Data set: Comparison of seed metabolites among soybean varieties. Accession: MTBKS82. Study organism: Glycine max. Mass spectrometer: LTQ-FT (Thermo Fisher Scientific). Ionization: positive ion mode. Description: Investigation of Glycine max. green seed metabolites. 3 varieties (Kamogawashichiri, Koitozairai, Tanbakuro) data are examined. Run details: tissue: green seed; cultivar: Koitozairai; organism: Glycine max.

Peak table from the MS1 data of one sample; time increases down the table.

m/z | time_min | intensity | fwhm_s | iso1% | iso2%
1069.638 | 33.60 | 2.4e3 | 13 | - | -
376.019 | 33.60 | 2.1e3 | 45 | - | -
1104.707 | 33.64 | 1.8e3 | 24 | - | -
380.042 | 33.64 | 1.6e3 | 81 | - | -
1102.581 | 33.64 | 1.1e3 | 50 | - | -
694.401 | 33.69 | 6.0e3 | 11 | 46 | -
378.038 | 33.69 | 3.6e3 | 29 | - | -
378.051 | 33.69 | 1.3e3 | 37 | - | -
380.027 | 33.69 | 1.1e3 | 16 | - | -
659.364 | 33.73 | 5.9e3 | 13 | 39 | -
1041.483 | 33.73 | 3.6e3 | 27 | - | -
1040.320 | 33.73 | 2.8e3 | 21 | 170 | -
1039.282 | 33.73 | 2.2e3 | 21 | 70 | -
1040.949 | 33.73 | 2.1e3 | 19 | 145 | -
519.778 | 33.73 | 2.1e3 | 24 | - | -
519.724 | 33.73 | 2.1e3 | 21 | 99 | -
1042.055 | 33.73 | 1.9e3 | 21 | - | -
1039.804 | 33.73 | 1.7e3 | 19 | 210 | -
519.772 | 33.73 | 1.6e3 | 19 | 81 | -
761.472 | 33.73 | 1.5e3 | 43 | - | -
266.227 | 33.73 | 1.0e3 | 21 | - | -
567.405 | 33.78 | 4.5e3 | 21 | - | -
519.732 | 33.78 | 3.1e3 | 21 | 61 | -
1039.316 | 33.78 | 3.1e3 | 19 | 169 | -
1185.606 | 33.78 | 2.7e3 | 19 | - | -
764.209 | 33.78 | 2.2e3 | 13 | - | -
1040.711 | 33.78 | 2.0e3 | 27 | - | -
1039.846 | 33.78 | 1.9e3 | 16 | 147 | -
731.473 | 33.78 | 1.8e3 | 40 | - | -
346.506 | 33.78 | 1.4e3 | 13 | - | -
1039.907 | 33.82 | 6.5e3 | 21 | 173 | -
249.206 | 33.82 | 6.3e3 | 21 | - | -
893.545 | 33.82 | 3.2e3 | 16 | 59 | -
1039.881 | 33.82 | 2.9e3 | 19 | 40 | -
519.748 | 33.82 | 2.0e3 | 19 | 79 | -
726.506 | 33.82 | 1.7e3 | 21 | - | -
519.740 | 33.82 | 1.6e3 | 19 | 74 | -
1041.676 | 33.82 | 1.4e3 | 16 | - | -
761.490 | 33.82 | 1.1e3 | 24 | - | -
1039.945 | 33.87 | 6.5e3 | 21 | 164 | -
266.232 | 33.87 | 5.8e3 | 24 | - | -
1042.557 | 33.87 | 5.2e3 | 27 | 32 | -
1039.344 | 33.87 | 4.0e3 | 21 | 120 | -
519.766 | 33.87 | 3.8e3 | 21 | 34 | -
863.515 | 33.87 | 3.0e3 | 16 | - | -
1046.556 | 33.87 | 2.5e3 | 16 | 106 | -
519.718 | 33.87 | 1.9e3 | 24 | 79 | -
1041.105 | 33.87 | 1.9e3 | 19 | 162 | -
1040.977 | 33.87 | 1.8e3 | 21 | - | -
626.280 | 33.87 | 1.7e3 | 26 | - | -
520.280 | 33.87 | 1.3e3 | 21 | - | -
520.290 | 33.87 | 9.3e2 | 16 | - | -
379.038 | 33.91 | 4.3e3 | 58 | - | -
744.440 | 33.91 | 3.8e3 | 24 | - | -
1048.062 | 33.91 | 3.5e3 | 13 | - | -
1041.643 | 33.91 | 2.3e3 | 24 | - | -
1039.216 | 33.91 | 1.7e3 | 29 | 133 | -
1041.384 | 33.91 | 1.4e3 | 19 | - | -
266.229 | 33.91 | 1.4e3 | 21 | - | -
519.703 | 33.91 | 1.2e3 | 21 | - | -
266.233 | 33.96 | 5.8e3 | 19 | - | -
810.394 | 33.96 | 1.6e3 | 21 | - | -
610.259 | 34.05 | 1.4e3 | 89 | - | -
378.051 | 34.05 | 8.2e2 | 37 | - | -
304.634 | 34.09 | 2.1e3 | 39 | - | -
304.641 | 34.09 | 1.7e3 | 140 | - | -
810.851 | 34.09 | 1.1e3 | 28 | - | -
1069.560 | 34.13 | 5.1e3 | 23 | 65 | -
1141.659 | 34.13 | 1.9e3 | 20 | - | -
357.267 | 34.13 | 1.5e3 | 15 | - | -
714.608 | 34.13 | 1.3e3 | 40 | - | -
376.053 | 34.13 | 8.6e2 | 20 | - | -
612.315 | 34.18 | 5.0e3 | 13 | - | -
577.278 | 34.18 | 3.3e3 | 13 | - | -
726.508 | 34.18 | 2.0e3 | 28 | - | -
380.038 | 34.18 | 1.8e3 | 99 | - | -
810.460 | 34.18 | 1.6e3 | 95 | - | -
811.446 | 34.18 | 7.7e2 | 18 | - | -
357.272 | 34.18 | 7.7e2 | 32 | - | -
1118.554 | 34.18 | 7.6e2 | 32 | - | -
1009.503 | 34.22 | 2.7e3 | 12 | - | -
685.481 | 34.22 | 1.9e3 | 49 | - | -
595.264 | 34.22 | 1.6e3 | 10 | - | -
1119.648 | 34.22 | 1.4e3 | 30 | - | -
714.456 | 34.22 | 1.2e3 | 23 | - | -
595.314 | 34.22 | 1.1e3 | 10 | - | -
702.508 | 34.22 | 1.1e3 | 25 | - | -
811.376 | 34.22 | 8.3e2 | 12 | - | -
1132.742 | 34.26 | 4.1e3 | 35 | - | -
1115.528 | 34.26 | 2.2e3 | 10 | - | -
1119.780 | 34.26 | 1.6e3 | 45 | - | -
1121.732 | 34.26 | 1.6e3 | 18 | - | -
810.394 | 34.26 | 1.4e3 | 20 | - | -
1139.613 | 34.26 | 1.3e3 | 20 | - | -
1123.738 | 34.26 | 9.6e2 | 15 | - | -
450.270 | 34.30 | 4.6e3 | 33 | - | -
466.293 | 34.30 | 4.1e3 | 38 | 46 | -
714.572 | 34.30 | 3.3e3 | 42 | - | -
714.586 | 34.30 | 3.1e3 | 44 | - | -
449.253 | 34.30 | 2.4e3 | 33 | - | -
449.239 | 34.30 | 1.7e3 | 18 | - | -
811.463 | 34.30 | 8.5e2 | 15 | - | -
1102.581 | 34.34 | 1.3e3 | 34 | - | -
1123.509 | 34.34 | 1.3e3 | 18 | - | -
716.542 | 34.34 | 1.0e3 | 26 | - | -
893.520 | 34.38 | 6.5e3 | 18 | 44 | -
893.467 | 34.38 | 6.3e3 | 10 | 52 | -
743.438 | 34.38 | 6.2e3 | 15 | 68 | -
910.517 | 34.38 | 5.2e3 | 13 | 49 | -
966.520 | 34.38 | 4.4e3 | 15 | 102 | -
894.048 | 34.38 | 2.5e3 | 10 | 105 | -
761.473 | 34.38 | 1.7e3 | 10 | - | -
1102.537 | 34.38 | 1.6e3 | 103 | - | -
1118.632 | 34.38 | 1.5e3 | 22 | - | -
1134.750 | 34.38 | 1.5e3 | 28 | - | -
743.407 | 34.38 | 9.7e2 | 15 | - | -
1133.704 | 34.38 | 9.0e2 | 18 | - | -
610.234 | 34.38 | 7.2e2 | 10 | - | -
897.525 | 34.43 | 2.0e3 | 25 | - | -
778.540 | 34.43 | 1.4e3 | 27 | - | -
235.163 | 34.43 | 9.4e2 | 18 | - | -
714.625 | 34.43 | 7.7e2 | 17 | - | -
515.322 | 34.47 | 3.9e3 | 12 | - | -
449.274 | 34.47 | 2.5e3 | 33 | - | -
1125.684 | 34.47 | 2.4e3 | 30 | - | -
765.443 | 34.47 | 2.3e3 | 10 | - | -
811.919 | 34.47 | 2.2e3 | 16 | - | -
449.239 | 34.47 | 1.9e3 | 14 | - | -
1142.657 | 34.47 | 1.6e3 | 22 | - | -
449.246 | 34.47 | 1.6e3 | 32 | - | -
743.458 | 34.47 | 1.3e3 | 13 | - | -
611.287 | 34.47 | 1.2e3 | 34 | - | -
1139.740 | 34.47 | 1.1e3 | 30 | - | -
379.030 | 34.47 | 9.5e2 | 32 | - | -
609.229 | 34.51 | 1.1e3 | 32 | - | -
450.264 | 34.51 | 9.0e2 | 19 | - | -
357.255 | 34.51 | 7.7e2 | 22 | - | -
715.541 | 34.55 | 1.9e3 | 15 | - | -
810.961 | 34.55 | 1.2e3 | 43 | - | -
686.484 | 34.55 | 1.1e3 | 11 | - | -
738.508 | 34.59 | 2.1e3 | 48 | - | -
449.257 | 34.59 | 1.5e3 | 15 | - | -
470.357 | 34.59 | 1.5e3 | 19 | - | -
1102.651 | 34.59 | 1.1e3 | 10 | - | -
707.466 | 34.59 | 9.4e2 | 22 | - | -
307.830 | 34.66 | 2.5e3 | 12 | - | -
923.856 | 34.66 | 1.1e3 | 22 | - | -
609.319 | 34.66 | 9.7e2 | 13 | - | -
236.187 | 34.66 | 7.8e2 | 12 | - | -
923.715 | 34.69 | 3.3e3 | 11 | - | -
923.176 | 34.69 | 2.5e3 | 8 | 160 | -
376.019 | 34.69 | 2.4e3 | 49 | - | -
923.796 | 34.69 | 2.2e3 | 13 | - | -
923.146 | 34.69 | 1.9e3 | 18 | - | -
376.011 | 34.69 | 1.0e3 | 31 | - | -
923.033 | 34.69 | 8.7e2 | 16 | - | -
307.849 | 34.69 | 8.4e2 | 12 | - | -
1384.747 | 34.72 | 6.6e3 | 12 | 154 | -
461.731 | 34.72 | 6.1e3 | 13 | - | -
461.774 | 34.72 | 5.7e3 | 12 | 35 | -
461.724 | 34.72 | 5.3e3 | 13 | 46 | -
461.710 | 34.72 | 5.0e3 | 16 | 61 | -
307.821 | 34.72 | 3.8e3 | 14 | 63 | -
924.694 | 34.72 | 2.3e3 | 16 | - | -
924.281 | 34.72 | 2.2e3 | 12 | 77 | -
230.880 | 34.72 | 2.2e3 | 8 | - | -
307.816 | 34.72 | 2.1e3 | 10 | 77 | -
307.811 | 34.72 | 1.9e3 | 13 | - | -
923.119 | 34.72 | 1.9e3 | 15 | 65 | -
230.865 | 34.72 | 1.3e3 | 8 | - | -
924.859 | 34.72 | 1.1e3 | 13 | - | -
230.863 | 34.72 | 7.4e2 | 8 | - | -
307.824 | 34.75 | 4.9e3 | 12 | 40 | -
461.704 | 34.75 | 3.1e3 | 16 | 54 | -
230.875 | 34.75 | 2.4e3 | 13 | - | -
308.173 | 34.75 | 2.4e3 | 13 | - | -
230.871 | 34.75 | 2.4e3 | 10 | - | -
307.842 | 34.75 | 2.3e3 | 11 | - | -
307.840 | 34.75 | 2.2e3 | 10 | - | -
923.886 | 34.75 | 1.5e3 | 12 | 118 | -
230.868 | 34.75 | 1.4e3 | 13 | - | -
923.008 | 34.75 | 1.1e3 | 18 | - | -
378.051 | 34.75 | 9.0e2 | 35 | - | -
307.826 | 34.79 | 5.1e3 | 15 | 38 | -
378.016 | 34.79 | 2.4e3 | 51 | - | -
1104.706 | 34.79 | 1.7e3 | 47 | - | -
307.814 | 34.79 | 1.6e3 | 18 | - | -
461.673 | 34.79 | 9.7e2 | 10 | - | -
462.184 | 34.79 | 9.4e2 | 14 | - | -
378.012 | 34.82 | 9.8e2 | 8 | - | -
923.873 | 34.82 | 9.5e2 | 16 | - | -
377.041 | 34.85 | 3.0e3 | 188 | - | -
1139.614 | 34.85 | 1.8e3 | 37 | - | -
541.281 | 34.85 | 1.8e3 | 44 | - | -
925.370 | 34.85 | 9.1e2 | 15 | - | -
308.001 | 34.92 | 1.2e3 | 27 | - | -
1118.552 | 34.92 | 1.1e3 | 47 | - | -
378.039 | 34.96 | 3.5e3 | 15 | - | -
1039.477 | 34.96 | 1.3e3 | 22 | - | -
716.543 | 34.96 | 1.2e3 | 17 | - | -
714.607 | 34.99 | 1.7e3 | 30 | - | -
715.609 | 34.99 | 1.2e3 | 25 | - | -
357.256 | 34.99 | 9.2e2 | 24 | - | -
1118.595 | 35.03 | 1.0e3 | 33 | - | -
476.262 | 35.07 | 3.1e3 | 10 | - | -
476.294 | 35.07 | 2.6e3 | 10 | - | -
1146.755 | 35.07 | 1.9e3 | 22 | - | -
1121.732 | 35.07 | 1.5e3 | 27 | - | -
376.049 | 35.07 | 1.4e3 | 24 | - | -
449.277 | 35.07 | 7.3e2 | 15 | - | -
711.497 | 35.11 | 1.4e3 | 31 | - | -
696.541 | 35.11 | 1.3e3 | 69 | - | -
198.185 | 35.11 | 1.2e3 | 13 | - | -
714.456 | 35.11 | 1.2e3 | 45 | - | -
971.522 | 35.15 | 6.4e3 | 13 | 56 | -
971.460 | 35.15 | 1.4e3 | 13 | - | -
1123.734 | 35.15 | 1.2e3 | 25 | - | -
1123.554 | 35.15 | 7.6e2 | 27 | - | -
1123.708 | 35.21 | 1.8e3 | 31 | - | -
382.030 | 35.21 | 1.2e3 | 15 | - | -
811.465 | 35.21 | 1.1e3 | 20 | - | -
715.541 | 35.25 | 2.6e3 | 38 | - | -
609.268 | 35.25 | 2.3e3 | 77 | - | -
717.527 | 35.25 | 2.2e3 | 31 | - | -
357.268 | 35.25 | 1.9e3 | 49 | 46 | -
1125.685 | 35.25 | 1.7e3 | 27 | - | -
1134.746 | 35.25 | 1.6e3 | 27 | - | -
707.464 | 35.25 | 1.1e3 | 20 | - | -
405.197 | 35.25 | 1.1e3 | 38 | - | -
727.510 | 35.25 | 1.1e3 | 13 | - | -
405.203 | 35.25 | 8.1e2 | 31 | - | -
810.393 | 35.29 | 1.6e3 | 120 | - | -
391.288 | 35.29 | 1.1e3 | 24 | - | -
1139.742 | 35.29 | 8.6e2 | 18 | - | -
810.942 | 35.33 | 2.3e3 | 62 | - | -
1123.596 | 35.33 | 1.6e3 | 17 | - | -
1123.508 | 35.33 | 1.3e3 | 29 | - | -
702.507 | 35.33 | 1.3e3 | 22 | - | -
1102.785 | 35.33 | 1.1e3 | 54 | - | -
811.373 | 35.33 | 1.1e3 | 22 | - | -
378.043 | 35.37 | 1.7e3 | 54 | - | -
188.017 | 35.37 | 1.1e3 | 24 | - | -
266.227 | 35.37 | 1.0e3 | 11 | - | -
446.703 | 35.40 | 2.6e3 | 15 | - | -
359.751 | 35.40 | 2.1e3 | 11 | - | -
1102.619 | 35.40 | 2.0e3 | 74 | - | -
893.212 | 35.40 | 1.5e3 | 15 | 94 | -
1102.580 | 35.40 | 1.5e3 | 57 | - | -
297.829 | 35.40 | 1.2e3 | 18 | - | -
379.046 | 35.40 | 1.0e3 | 27 | - | -
895.473 | 35.44 | 5.0e3 | 15 | - | -
761.449 | 35.44 | 3.9e3 | 13 | 73 | -
446.990 | 35.44 | 3.2e3 | 13 | - | -
1348.748 | 35.44 | 3.2e3 | 11 | - | -
567.406 | 35.44 | 2.7e3 | 15 | - | -
446.754 | 35.44 | 2.4e3 | 15 | 72 | -
446.984 | 35.44 | 2.4e3 | 13 | - | -
446.768 | 35.44 | 2.2e3 | 9 | - | -
910.489 | 35.44 | 2.1e3 | 11 | - | -
1085.557 | 35.44 | 1.8e3 | 18 | - | -
893.260 | 35.44 | 1.8e3 | 15 | 224 | -
269.811 | 35.44 | 1.8e3 | 9 | - | -
297.819 | 35.44 | 1.7e3 | 13 | - | -
810.897 | 35.44 | 1.5e3 | 31 | - | -
297.827 | 35.44 | 1.4e3 | 11 | - | -
894.349 | 35.44 | 1.4e3 | 13 | - | -
893.138 | 35.44 | 1.4e3 | 15 | - | -
716.546 | 35.44 | 1.3e3 | 25 | - | -
893.118 | 35.44 | 9.1e2 | 16 | - | -
446.760 | 35.48 | 6.0e3 | 13 | 44 | -
446.713 | 35.48 | 3.8e3 | 13 | - | -
743.437 | 35.48 | 3.5e3 | 20 | - | -
446.721 | 35.48 | 2.9e3 | 11 | 54 | -
297.831 | 35.48 | 2.3e3 | 15 | - | -
297.822 | 35.48 | 2.2e3 | 11 | - | -
297.836 | 35.48 | 2.1e3 | 11 | - | -
910.572 | 35.48 | 1.3e3 | 15 | - | -
1340.101 | 35.48 | 1.3e3 | 13 | - | -
894.286 | 35.48 | 9.9e2 | 14 | - | -
893.882 | 35.51 | 3.2e3 | 13 | - | -
446.775 | 35.51 | 1.8e3 | 15 | - | -
811.444 | 35.51 | 1.3e3 | 180 | - | -
894.600 | 35.51 | 1.3e3 | 20 | 145 | -
309.998 | 35.51 | 1.1e3 | 29 | - | -
447.207 | 35.51 | 9.6e2 | 13 | - | -
376.019 | 35.55 | 2.6e3 | 40 | - | -
896.536 | 35.58 | 8.8e2 | 11 | - | -
297.835 | 35.58 | 8.4e2 | 13 | - | -
378.016 | 35.62 | 2.4e3 | 25 | - | -
778.538 | 35.62 | 1.3e3 | 29 | - | -
625.249 | 35.62 | 1.2e3 | 71 | - | -
714.483 | 35.66 | 5.3e3 | 178 | 43 | -
1009.502 | 35.66 | 4.3e3 | 12 | - | -
236.184 | 35.66 | 2.6e3 | 69 | - | -
391.277 | 35.66 | 7.3e2 | 21 | - | -
266.233 | 35.70 | 2.3e3 | 61 | - | -
376.019 | 35.70 | 2.0e3 | 38 | - | -
357.268 | 35.70 | 1.8e3 | 100 | - | -
714.599 | 35.70 | 1.1e3 | 14 | - | -
1140.618 | 35.70 | 1.0e3 | 24 | - | -
476.262 | 35.74 | 3.3e3 | 14 | - | -
188.017 | 35.74 | 8.8e2 | 24 | - | -
376.006 | 35.74 | 7.6e2 | 16 | - | -
714.530 | 35.78 | 3.3e3 | 197 | - | -
476.294 | 35.78 | 2.3e3 | 14 | - | -
1123.597 | 35.78 | 1.2e3 | 65 | - | -
609.306 | 35.82 | 2.8e3 | 320 | 41 | -
551.410 | 35.82 | 2.2e3 | 21 | - | -
377.043 | 35.82 | 1.9e3 | 12 | - | -
1119.781 | 35.82 | 1.8e3 | 17 | - | -
1123.765 | 35.82 | 9.8e2 | 57 | 94 | -
470.357 | 35.82 | 8.8e2 | 31 | - | -
625.292 | 35.82 | 7.6e2 | 21 | - | -
1023.553 | 35.86 | 3.5e3 | 29 | 73 | -
715.523 | 35.86 | 3.4e3 | 130 | - | -
541.282 | 35.86 | 2.0e3 | 38 | - | -
745.453 | 35.86 | 1.1e3 | 21 | - | -
380.049 | 35.86 | 7.5e2 | 19 | - | -
551.352 | 35.90 | 2.3e3 | 135 | - | -
552.413 | 35.90 | 2.0e3 | 10 | - | -
714.469 | 35.90 | 1.9e3 | 49 | - | -
379.031 | 35.90 | 1.4e3 | 22 | - | -
1124.738 | 35.90 | 1.1e3 | 36 | - | -
266.228 | 35.90 | 1.0e3 | 19 | - | -
380.012 | 35.90 | 1.0e3 | 17 | - | -
661.380 | 35.94 | 5.6e3 | 12 | - | -
717.527 | 35.94 | 2.7e3 | 112 | - | -
877.496 | 35.94 | 2.5e3 | 17 | - | -
235.177 | 35.94 | 2.2e3 | 101 | - | -
679.359 | 35.94 | 2.1e3 | 12 | - | -
517.337 | 35.94 | 2.0e3 | 10 | - | -
1132.703 | 35.94 | 1.4e3 | 60 | - | -
378.016 | 35.98 | 2.0e3 | 24 | - | -
382.030 | 35.98 | 1.2e3 | 14 | - | -
1124.559 | 35.98 | 1.1e3 | 29 | - | -
1120.780 | 35.98 | 8.7e2 | 29 | - | -
378.040 | 36.02 | 3.3e3 | 41 | - | -
1121.730 | 36.02 | 1.2e3 | 29 | - | -
811.464 | 36.02 | 8.9e2 | 14 | - | -
1133.792 | 36.02 | 8.2e2 | 17 | - | -
714.586 | 36.06 | 3.7e3 | 145 | - | -
714.572 | 36.10 | 3.9e3 | 143 | - | -
1123.708 | 36.10 | 2.4e3 | 29 | - | -
1102.581 | 36.10 | 1.1e3 | 53 | - | -
357.274 | 36.10 | 9.5e2 | 127 | - | -
405.197 | 36.10 | 7.5e2 | 17 | - | -
716.524 | 36.14 | 4.9e3 | 158 | - | -
540.947 | 36.14 | 4.3e3 | 12 | - | -
810.874 | 36.14 | 2.1e3 | 148 | 51 | -
609.267 | 36.14 | 1.8e3 | 48 | - | -
551.854 | 36.14 | 1.7e3 | 77 | - | -
610.260 | 36.14 | 1.6e3 | 26 | - | -
376.048 | 36.14 | 1.6e3 | 440 | - | -
716.577 | 36.14 | 1.2e3 | 53 | - | -
810.851 | 36.14 | 9.4e2 | 43 | - | -
357.256 | 36.14 | 8.8e2 | 79 | - | -
738.487 | 36.14 | 8.6e2 | 14 | - | -
811.920 | 36.18 | 2.6e3 | 61 | - | -
235.186 | 36.18 | 9.6e2 | 46 | - | -
810.440 | 36.22 | 2.2e3 | 51 | - | -
235.178 | 36.22 | 1.8e3 | 26 | - | -
1494.503 | 36.22 | 1.7e3 | 19 | - | -
714.456 | 36.22 | 1.5e3 | 48 | - | -
810.962 | 36.26 | 1.6e3 | 71 | - | -
716.545 | 36.26 | 9.7e2 | 12 | - | -
117.589 | 36.26 | 8.9e2 | 31 | - | -
907.506 | 36.30 | 2.6e3 | 12 | - | -
611.286 | 36.30 | 1.2e3 | 27 | - | -
714.640 | 36.30 | 8.0e2 | 31 | - | -
715.575 | 36.34 | 2.9e3 | 105 | - | -
608.392 | 36.34 | 2.8e3 | 43 | 33 | -
715.591 | 36.34 | 2.5e3 | 143 | - | -
376.018 | 36.34 | 2.4e3 | 10 | - | -
1124.712 | 36.34 | 1.5e3 | 70 | - | -
787.604 | 36.34 | 1.3e3 | 39 | - | -
357.769 | 36.34 | 1.2e3 | 59 | - | -
1132.791 | 36.34 | 1.2e3 | 31 | - | -
715.471 | 36.34 | 1.0e3 | 12 | - | -
378.052 | 36.34 | 8.0e2 | 15 | - | -
610.248 | 36.38 | 7.7e2 | 17 | - | -
449.235 | 36.38 | 7.4e2 | 19 | - | -
470.357 | 36.42 | 1.1e3 | 37 | - | -
714.607 | 36.46 | 1.7e3 | 112 | 67 | -
810.829 | 36.46 | 1.3e3 | 173 | - | -
1140.748 | 36.46 | 8.7e2 | 20 | - | -
941.511 | 36.50 | 4.2e3 | 12 | - | -
609.256 | 36.50 | 3.8e3 | 209 | - | -
378.016 | 36.50 | 2.0e3 | 24 | - | -
382.029 | 36.50 | 1.5e3 | 54 | - | -
738.488 | 36.50 | 9.3e2 | 19 | - | -
626.279 | 36.54 | 1.5e3 | 55 | - | -
466.293 | 36.54 | 1.5e3 | 27 | - | -
357.769 | 36.54 | 1.2e3 | 12 | - | -
540.928 | 36.54 | 9.0e2 | 22 | - | -
376.019 | 36.58 | 1.8e3 | 29 | - | -
1123.734 | 36.58 | 1.6e3 | 80 | - | -
449.253 | 36.58 | 1.2e3 | 29 | - | -
1139.743 | 36.58 | 1.1e3 | 70 | - | -
716.546 | 36.58 | 1.1e3 | 15 | - | -
810.850 | 36.58 | 1.0e3 | 27 | - | -
